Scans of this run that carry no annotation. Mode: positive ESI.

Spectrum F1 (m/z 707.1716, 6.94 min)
86.0684;0.10
135.0965;0.03
151.1285;0.04
163.9897;0.07
281.0353;0.03
293.1590;0.03
313.1754;0.04
357.0563;0.04
373.0836;0.04
446.3387;0.04
472.3512;0.03
474.3731;0.04
495.2679;0.05
547.4675;0.03
549.4821;0.04
571.4696;0.03
607.3889;0.04
622.0264;0.04
663.4681;0.03
669.4379;0.03
705.4469;0.04
705.4946;0.07
705.5851;0.03
707.1707;1.00

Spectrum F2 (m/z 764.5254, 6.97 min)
120.9416;0.45
121.0798;0.04
145.9740;0.09
163.9876;1.00
167.9605;0.08
185.9690;0.06
207.9841;0.05
236.1318;0.04
263.2220;0.06
439.2159;0.10
441.2289;0.10
498.3800;0.05
499.3887;0.08
504.2406;0.05
505.2463;0.07
575.5042;0.28
576.5082;0.19
577.5129;0.06
599.4977;0.05
601.5189;0.43
602.5193;0.18
603.5269;0.05
621.4911;0.08
623.5002;0.73
624.5068;0.34
625.5173;0.05
641.5178;0.04
721.4786;0.36
722.4839;0.19
760.4850;0.06
760.6097;0.04
761.4944;0.68
761.6091;0.15
762.5005;0.21
762.6199;0.12
764.5259;0.72

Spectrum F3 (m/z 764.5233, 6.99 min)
81.0392;0.04
120.9415;0.42
145.9758;0.04
163.9882;1.00
164.9886;0.05
167.9604;0.06
263.2296;0.04
265.2378;0.07
415.2206;0.04
439.2170;0.09
441.2320;0.11
457.2352;0.04
498.3795;0.04
499.3894;0.04
504.2482;0.04
575.5048;0.20
576.5030;0.11
601.5208;0.29
602.5215;0.21
603.5198;0.06
621.4810;0.04
623.5001;0.52
624.5042;0.33
625.5197;0.07
641.5092;0.04
718.4435;0.04
719.4569;0.03
721.4778;0.45
722.4870;0.06
723.4873;0.05
760.4887;0.06
761.4927;0.51
761.6205;0.07
762.4965;0.19
762.6274;0.08
764.5223;0.62

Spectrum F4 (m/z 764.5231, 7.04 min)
120.9414;0.39
145.9764;0.05
163.9879;1.00
167.9588;0.04
263.2206;0.04
265.2370;0.04
266.2466;0.03
301.2040;0.03
439.2107;0.06
440.2172;0.07
441.2271;0.04
457.2299;0.03
459.2450;0.03
498.3792;0.03
499.3779;0.04
500.3871;0.03
575.5005;0.15
576.5037;0.03
601.5170;0.41
602.5213;0.16
603.5226;0.04
621.4827;0.05
623.5004;0.68
624.5024;0.25
625.5046;0.05
719.4550;0.03
721.4789;0.37
722.4808;0.22
723.4753;0.04
760.4843;0.06
760.6020;0.03
761.4910;0.33
761.6056;0.09
762.5008;0.13
762.6202;0.08
764.5235;0.47

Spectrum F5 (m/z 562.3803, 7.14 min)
86.0678;1.00
87.0719;0.05
88.0835;0.13
165.0768;0.03
184.8694;0.04
251.1148;0.03
281.2802;0.04
282.2686;0.13
299.2972;0.06
310.3018;0.14
327.3267;0.05
499.2689;0.09
500.2689;0.05
559.3854;0.10
559.5153;0.45
560.4519;0.04
560.5173;0.22

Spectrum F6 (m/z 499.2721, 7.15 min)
86.0680;0.06
87.0720;0.04
176.0466;0.05
191.0838;0.04
197.0650;0.04
206.9519;0.03
236.0786;0.04
236.1360;0.08
497.3719;0.08
499.2719;1.00

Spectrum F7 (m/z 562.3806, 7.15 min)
86.0682;1.00
87.0736;0.05
88.0819;0.15
139.0881;0.04
176.0444;0.05
282.2667;0.19
309.3039;0.03
310.3006;0.20
311.2997;0.04
499.2706;0.06
500.2704;0.06
559.1266;0.04
559.3831;0.11
559.4430;0.04
559.5190;0.49
560.3701;0.06
560.4700;0.04
560.5172;0.32

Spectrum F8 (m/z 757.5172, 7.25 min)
80.9189;0.03
81.0382;0.04
107.0591;0.04
109.0743;0.05
121.0762;0.05
124.9727;0.03
137.1067;0.04
151.1284;0.04
154.9887;0.06
161.1149;0.06
167.9577;0.06
184.0547;1.00
185.0551;0.05
236.1327;0.06
245.2106;0.04
263.2250;0.10
264.2296;0.06
301.1994;0.03
337.2646;0.11
339.2798;0.03
439.2138;0.06
480.3691;0.07
496.3581;0.06
497.3655;0.06
498.3717;0.16
499.3770;0.03
504.2419;0.03
573.4927;0.03
575.5007;0.08
597.4879;0.04
598.4865;0.03
599.5012;0.85
600.5013;0.45
601.5100;0.12
671.5241;0.05
704.6259;0.09

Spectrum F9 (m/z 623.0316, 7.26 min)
269.9227;0.05
289.9304;0.04
290.9156;0.06
311.9371;0.04
331.9434;0.08
351.9543;0.07
353.9495;0.05
393.9628;0.18
413.9694;0.10
415.9657;0.11
455.9859;0.17
457.9746;0.06
475.9915;0.16
477.9849;0.32
478.9849;0.04
540.0040;0.89
541.0074;0.09
558.0161;0.27
623.0316;1.00

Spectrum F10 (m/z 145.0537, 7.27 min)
105.0211;0.05
121.9421;0.12
123.9417;0.06
128.0252;1.00
129.0213;0.24
145.0545;0.41

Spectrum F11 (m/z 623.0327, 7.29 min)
125.9663;0.04
289.9294;0.05
290.9133;0.04
291.9269;0.04
311.9352;0.04
331.9459;0.11
333.9389;0.04
351.9513;0.09
353.9460;0.04
373.9565;0.04
391.9680;0.04
393.9644;0.22
413.9688;0.10
415.9634;0.10
455.9826;0.16
457.9754;0.04
475.9904;0.16
477.9860;0.30
478.9771;0.04
540.0032;0.84
541.0065;0.09
558.0130;0.28
623.0316;1.00

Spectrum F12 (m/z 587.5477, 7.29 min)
86.0666;0.01
122.0708;0.02
123.0176;0.01
327.1656;0.01
558.0112;0.01
559.0120;0.02
585.2586;0.01
585.4891;0.01
586.0395;0.01
587.5478;1.00

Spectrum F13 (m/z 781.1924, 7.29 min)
122.0713;0.02
146.9560;0.02
184.0544;0.25
185.0557;0.02
207.9797;0.02
263.2190;0.02
282.0527;0.01
299.0501;0.04
301.0456;0.02
355.0557;0.02
356.0612;0.02
357.0580;0.05
358.0659;0.02
359.0210;0.02
360.0131;0.02
361.0168;0.03
416.0381;0.01
429.0816;0.02
498.3855;0.04
536.9940;0.02
573.4832;0.02
574.4864;0.01
575.4988;0.01
576.5052;0.02
599.5023;0.06
600.4991;0.01
643.5267;0.02
644.5303;0.01
695.5273;0.02
719.4683;0.02
777.5873;0.02
779.4980;0.03
779.5647;0.02
781.1926;1.00

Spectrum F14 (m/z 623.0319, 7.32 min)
289.9309;0.07
331.9454;0.10
351.9511;0.10
393.9668;0.18
395.9582;0.05
413.9695;0.15
415.9651;0.09
455.9802;0.20
457.9755;0.07
475.9887;0.24
477.9852;0.39
540.0038;0.99
541.0011;0.10
558.0155;0.33
623.0311;1.00

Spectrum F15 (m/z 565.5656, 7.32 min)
86.0669;0.04
105.0423;0.02
109.0775;0.01
122.0708;0.02
162.0265;0.01
175.0363;0.01
176.0481;0.01
184.8684;0.01
184.9573;0.02
205.0558;0.01
281.2831;0.17
282.2669;1.00
283.2686;0.17
284.2752;0.02
284.8093;0.02
299.2948;0.28
300.2964;0.06
301.3034;0.02
309.3154;0.21
310.2999;0.87
311.3032;0.27
312.3031;0.02
327.3267;0.23
328.3286;0.07
357.1385;0.02
562.4006;0.02
563.3340;0.02
565.5676;0.09

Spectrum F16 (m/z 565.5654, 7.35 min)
86.0671;0.02
122.0713;0.01
184.8734;0.02
281.2834;0.16
282.2669;1.00
283.2707;0.19
284.2692;0.01
284.8021;0.01
299.2944;0.27
300.2982;0.08
301.3047;0.02
309.3153;0.19
310.3004;0.93
311.3025;0.19
312.3052;0.02
327.3259;0.22
328.3285;0.10
562.3980;0.02
563.3859;0.02
565.5647;0.08

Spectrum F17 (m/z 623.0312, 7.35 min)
282.2683;0.04
289.9313;0.04
329.9487;0.06
331.9428;0.10
351.9512;0.05
393.9655;0.17
413.9704;0.10
415.9658;0.12
455.9804;0.16
457.9802;0.05
475.9889;0.15
477.9846;0.32
540.0049;0.91
541.0095;0.12
558.0136;0.26
623.0317;1.00

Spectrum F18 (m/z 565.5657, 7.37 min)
146.8902;0.01
184.9609;0.02
281.2826;0.21
282.2665;0.92
283.2707;0.21
284.2704;0.03
299.2951;0.31
300.2953;0.07
309.3170;0.18
310.3004;1.00
311.3017;0.25
327.3252;0.28
328.3299;0.05
562.3942;0.01
563.3639;0.02
565.5626;0.10

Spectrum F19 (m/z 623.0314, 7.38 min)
282.2656;0.06
289.9313;0.09
290.9156;0.04
310.2957;0.05
329.9456;0.04
331.9417;0.10
351.9525;0.06
352.9337;0.05
353.9484;0.08
393.9622;0.16
413.9710;0.15
415.9668;0.15
416.9560;0.07
455.9809;0.16
457.9757;0.06
475.9895;0.18
477.9842;0.31
540.0030;0.98
541.0131;0.12
558.0135;0.24
621.4138;0.04
623.0315;1.00

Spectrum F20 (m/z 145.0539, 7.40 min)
62.8961;0.05
64.8987;0.05
70.0334;0.04
85.0138;0.05
101.0109;0.06
121.9421;0.08
128.0253;1.00
129.0255;0.17
145.0531;0.30

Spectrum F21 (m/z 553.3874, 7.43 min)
86.0673;0.09
89.0332;0.05
105.0428;0.06
162.0320;0.05
176.0438;0.06
184.9611;0.08
263.1840;0.11
312.1666;0.05
313.1686;1.00
314.1742;0.22
315.1640;0.06
550.6281;0.64
551.2508;0.05
551.3555;0.75
551.6314;0.30
553.3893;0.36

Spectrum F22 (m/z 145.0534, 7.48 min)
64.8948;0.04
91.0263;0.07
101.0120;0.07
121.9411;0.05
128.0255;1.00
129.0249;0.20
131.9407;0.07
145.0531;0.19

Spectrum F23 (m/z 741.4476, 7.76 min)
120.9418;0.08
123.0913;0.05
124.9133;0.09
137.0369;0.04
142.9234;0.04
148.0141;0.05
162.9773;0.04
163.9868;0.33
176.0085;0.04
209.0604;0.04
265.2392;0.08
337.2700;0.04
459.1872;0.05
461.1965;0.38
462.2039;0.17
575.5010;0.12
576.5205;0.05
597.4898;0.22
598.4825;0.11
599.5023;0.09
600.5040;0.05
601.5137;0.46
602.5221;0.25
603.5262;0.07
615.5065;0.05
622.0240;0.13
695.4545;0.05
696.4698;0.05
738.5116;0.19
738.6049;0.05
739.4264;0.15
739.5265;0.08
739.6055;0.05
739.6602;0.06
741.4479;1.00

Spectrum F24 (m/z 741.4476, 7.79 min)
80.9191;0.04
120.9399;0.06
124.9125;0.10
142.9245;0.06
163.9887;0.37
176.0461;0.07
184.8674;0.05
253.0840;0.06
306.2801;0.04
433.2213;0.05
437.1922;0.06
461.1970;0.70
462.2003;0.20
463.2189;0.09
575.4993;0.08
576.5067;0.09
597.4871;0.15
598.4832;0.09
599.5027;0.15
600.5131;0.05
601.5192;0.51
602.5238;0.20
622.0295;0.11
655.4865;0.04
695.4611;0.05
696.4709;0.07
737.6227;0.05
738.4294;0.06
738.5020;0.15
739.4248;0.06
739.5082;0.13
741.4470;1.00

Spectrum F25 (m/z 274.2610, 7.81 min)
117.0475;0.09
191.0670;0.14
256.2467;0.22
256.3023;0.06
274.2607;1.00

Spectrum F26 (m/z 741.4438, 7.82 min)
95.0597;0.06
109.0750;0.04
120.9405;0.09
123.0888;0.05
124.9127;0.05
137.0329;0.04
142.9252;0.12
163.9876;0.27
176.0502;0.06
265.2366;0.05
341.1998;0.04
348.8982;0.04
461.1996;0.31
462.1981;0.05
463.2112;0.07
505.0226;0.04
559.5195;0.04
575.5026;0.12
576.5153;0.05
597.4907;0.15
598.4911;0.07
599.4891;0.08
601.5192;0.50
602.5140;0.15
603.5233;0.08
695.4635;0.07
696.4587;0.09
738.5048;0.15
738.6051;0.06
739.4343;0.08
739.5060;0.15
741.4432;1.00

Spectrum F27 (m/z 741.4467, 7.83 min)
120.9419;0.04
121.0759;0.04
142.9240;0.04
162.0299;0.06
163.9861;0.11
173.9931;0.03
184.9588;0.04
211.0814;0.05
245.2086;0.04
437.0926;0.03
437.1947;0.05
459.1743;0.03
461.1994;0.38
462.2063;0.07
463.2190;0.07
464.2235;0.04
575.4990;0.06
576.5032;0.05
597.4852;0.12
598.4867;0.03
599.4965;0.08
601.5193;0.30
602.5244;0.16
603.5336;0.05
622.0273;0.04
695.4598;0.08
697.4626;0.05
738.5134;0.07
738.6221;0.08
739.4356;0.08
739.5031;0.09
739.5794;0.04
741.4472;1.00

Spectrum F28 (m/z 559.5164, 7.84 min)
86.0660;0.04
133.9945;0.05
162.0293;0.06
175.0150;0.04
184.8679;0.05
184.9601;0.11
192.9895;0.05
223.0782;0.06
242.9222;0.04
557.4405;0.13
559.5157;1.00

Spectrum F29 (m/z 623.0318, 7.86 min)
125.9682;0.10
184.9616;0.04
269.9236;0.05
274.9159;0.05
289.9302;0.07
331.9437;0.08
351.9507;0.10
353.9464;0.07
393.9644;0.17
394.9704;0.06
413.9698;0.08
415.9655;0.10
455.9799;0.11
457.9751;0.07
475.9862;0.19
476.9952;0.07
477.9857;0.32
478.9815;0.04
540.0014;1.00
541.0079;0.10
558.0163;0.31
559.0191;0.06
619.4354;0.05
620.4230;0.04
621.3951;0.04
621.4264;0.05
623.0310;0.83

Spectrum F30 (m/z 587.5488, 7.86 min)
162.0307;0.03
176.0461;0.05
184.9626;0.02
409.0339;0.02
585.4335;0.03
587.5471;1.00

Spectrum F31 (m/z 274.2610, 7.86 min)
88.0435;0.10
106.0602;0.08
201.0949;0.07
203.0719;0.06
205.0537;0.08
205.0827;0.14
218.0577;0.05
256.2458;0.06
274.2617;1.00

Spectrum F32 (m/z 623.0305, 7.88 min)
176.0439;0.04
184.9604;0.04
269.9225;0.05
289.9313;0.07
331.9436;0.10
351.9486;0.05
391.9649;0.06
393.9616;0.13
394.9477;0.04
413.9719;0.13
414.9582;0.04
415.9652;0.07
455.9838;0.10
457.9808;0.07
475.9927;0.19
477.9857;0.31
478.9843;0.05
540.0024;0.80
541.0008;0.07
558.0111;0.29
559.0119;0.05
621.3952;0.05
623.0324;1.00

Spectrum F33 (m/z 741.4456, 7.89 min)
105.0435;0.04
120.9425;0.11
122.0731;0.08
124.9140;0.08
142.9251;0.13
147.0956;0.05
149.1112;0.04
163.9884;0.17
461.1972;0.40
462.2045;0.14
463.2098;0.10
463.2706;0.05
520.3504;0.04
575.5186;0.08
597.4865;0.17
598.4798;0.07
599.5008;0.11
600.5021;0.06
601.5186;0.33
602.5162;0.12
603.5446;0.06
622.0215;0.04
695.4699;0.14
696.4643;0.06
737.6219;0.07
738.4075;0.06
738.4964;0.13
739.4332;0.12
739.5308;0.05
741.4478;1.00

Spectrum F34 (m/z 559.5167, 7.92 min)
86.0662;0.03
105.0440;0.03
133.9964;0.05
176.0461;0.10
179.0116;0.05
184.9605;0.11
221.1000;0.04
235.1129;0.04
244.8408;0.03
309.1200;0.03
346.9615;0.05
557.4400;0.14
559.5153;1.00

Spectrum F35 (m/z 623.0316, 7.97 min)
86.0688;0.06
125.9678;0.06
133.9938;0.05
162.0248;0.05
176.0447;0.06
246.9054;0.05
269.9290;0.05
274.9171;0.05
287.9349;0.05
289.9291;0.06
309.9375;0.04
331.9457;0.11
351.9495;0.06
353.9604;0.05
373.9534;0.05
391.9637;0.05
393.9670;0.12
413.9682;0.10
415.9629;0.11
455.9849;0.18
457.9828;0.04
475.9896;0.25
477.9883;0.33
478.9811;0.06
496.0009;0.05
540.0018;0.86
541.0070;0.09
557.9469;0.05
558.0157;0.37
623.0336;1.00

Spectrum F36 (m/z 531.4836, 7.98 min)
80.9195;0.05
133.9962;0.04
162.0311;0.05
176.0468;0.04
179.0085;0.03
184.8680;0.06
184.9607;0.06
209.0619;0.03
529.3871;0.04
531.4818;1.00

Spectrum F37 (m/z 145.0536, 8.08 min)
62.8966;0.11
64.8919;0.06
121.9409;0.18
123.9397;0.05
126.9412;0.04
128.0253;1.00
129.0252;0.22
131.9360;0.10
145.0527;0.30

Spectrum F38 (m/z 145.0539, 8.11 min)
62.8986;0.19
64.8964;0.05
105.9259;0.06
121.9410;0.19
128.0254;1.00
129.0225;0.17
130.0261;0.05
131.9381;0.11
145.0530;0.20

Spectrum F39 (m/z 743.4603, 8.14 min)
124.9123;0.08
142.9251;0.09
176.0476;0.06
242.9220;0.03
267.1128;0.03
279.1058;0.05
385.1756;0.03
461.1993;0.37
462.2046;0.09
463.2148;0.13
464.2223;0.07
599.5089;0.07
601.5225;0.14
603.5352;0.04
622.0122;0.03
740.4474;0.04
741.3602;0.06
741.4443;0.47
741.5810;0.03
741.6246;0.03
743.4633;1.00

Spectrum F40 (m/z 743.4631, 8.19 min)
109.0741;0.04
124.9127;0.10
142.9261;0.08
176.0467;0.03
267.1075;0.04
339.2719;0.04
461.1979;0.35
462.2016;0.12
463.2137;0.25
464.2162;0.05
503.1830;0.04
599.4999;0.07
600.5020;0.04
601.5151;0.09
602.5192;0.06
740.4332;0.06
740.5048;0.03
741.3666;0.05
741.4478;0.71
743.4614;1.00

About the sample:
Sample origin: Suillus umbonatus
MS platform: impact HD
Run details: setting: wild collected, mushroom festival, rural; material: mushroom fruiting body tissue; extract: methanol
Dataset: Mount Pisgah Mushrooms 2019 Samples
Accession: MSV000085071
